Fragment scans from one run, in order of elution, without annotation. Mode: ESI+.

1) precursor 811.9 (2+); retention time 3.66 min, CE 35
No.	Ion m/z	INTENSITY (%)
1	667.0	15
2	680.7	66
3	723.3	16
4	728.4	10
5	736.8	59
6	737.5	100
7	788.7	28
8	794.1	14
9	1165.5	14
10	1166.5	18

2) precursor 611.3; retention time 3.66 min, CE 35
No.	Ion m/z	INTENSITY (%)
1	195.1	22
2	367.3	15
3	397.3	47
4	398.2	82
5	399.3	93
6	438.2	15
7	448.2	33
8	449.2	83
9	450.2	100
10	579.4	43

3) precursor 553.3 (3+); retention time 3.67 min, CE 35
No.	Ion m/z	INTENSITY (%)
1	533.6	25
2	541.8	67
3	575.2	28
4	621.9	35
5	631.9	76
6	676.5	45
7	681.6	25
8	690.5	100
9	701.6	36
10	733.0	25

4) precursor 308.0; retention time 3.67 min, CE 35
No.	Ion m/z	INTENSITY (%)
1	175.1	8
2	202.0	26
3	208.1	8
4	209.2	8
5	244.1	87
6	245.1	14
7	266.0	48
8	280.0	100

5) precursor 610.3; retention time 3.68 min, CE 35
No.	Ion m/z	INTENSITY (%)
1	195.1	15
2	366.3	14
3	397.2	62
4	398.2	100
5	436.2	10
6	437.2	12
7	448.1	66
8	449.2	93
9	577.3	10
10	578.2	36

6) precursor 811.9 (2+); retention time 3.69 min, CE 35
No.	Ion m/z	INTENSITY (%)
1	667.1	11
2	680.6	71
3	681.4	12
4	723.6	14
5	736.7	43
6	737.3	100
7	738.0	17
8	788.8	29
9	1165.5	14
10	1166.5	17

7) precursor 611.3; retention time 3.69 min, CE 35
No.	Ion m/z	INTENSITY (%)
1	195.1	14
2	397.3	35
3	398.2	56
4	399.2	81
5	437.2	9
6	438.1	11
7	448.3	31
8	449.2	72
9	450.2	100
10	579.3	38

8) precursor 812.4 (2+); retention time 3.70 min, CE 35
No.	Ion m/z	INTENSITY (%)
1	667.2	14
2	680.5	39
3	681.4	51
4	723.8	15
5	729.1	11
6	737.0	53
7	737.9	100
8	789.4	20
9	1165.6	11
10	1166.6	11

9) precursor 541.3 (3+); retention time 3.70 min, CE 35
No.	Ion m/z	INTENSITY (%)
1	491.3	13
2	497.8	6
3	509.6	7
4	525.8	6
5	680.0	6
6	736.5	100

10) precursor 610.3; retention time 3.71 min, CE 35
No.	Ion m/z	INTENSITY (%)
1	195.2	11
2	236.2	11
3	365.3	9
4	366.3	14
5	397.2	44
6	398.2	98
7	437.3	12
8	448.2	47
9	449.2	100
10	578.4	31

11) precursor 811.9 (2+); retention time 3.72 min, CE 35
No.	Ion m/z	INTENSITY (%)
1	666.8	18
2	680.2	30
3	680.9	68
4	723.5	20
5	736.6	42
6	737.3	100
7	738.0	32
8	788.9	29
9	794.2	17
10	1166.5	17

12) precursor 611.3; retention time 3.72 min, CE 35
No.	Ion m/z	INTENSITY (%)
1	195.1	13
2	196.2	11
3	397.3	30
4	398.3	63
5	399.2	85
6	438.2	12
7	448.2	20
8	449.2	65
9	450.2	100
10	579.2	45

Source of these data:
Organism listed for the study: Spinacia oleracea
Mass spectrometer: LTQ-FT (Thermo Fisher Scientific)
Sample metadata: cultivar: Nihon; tissue: leaf; organism: Spinacia oleracea
Project: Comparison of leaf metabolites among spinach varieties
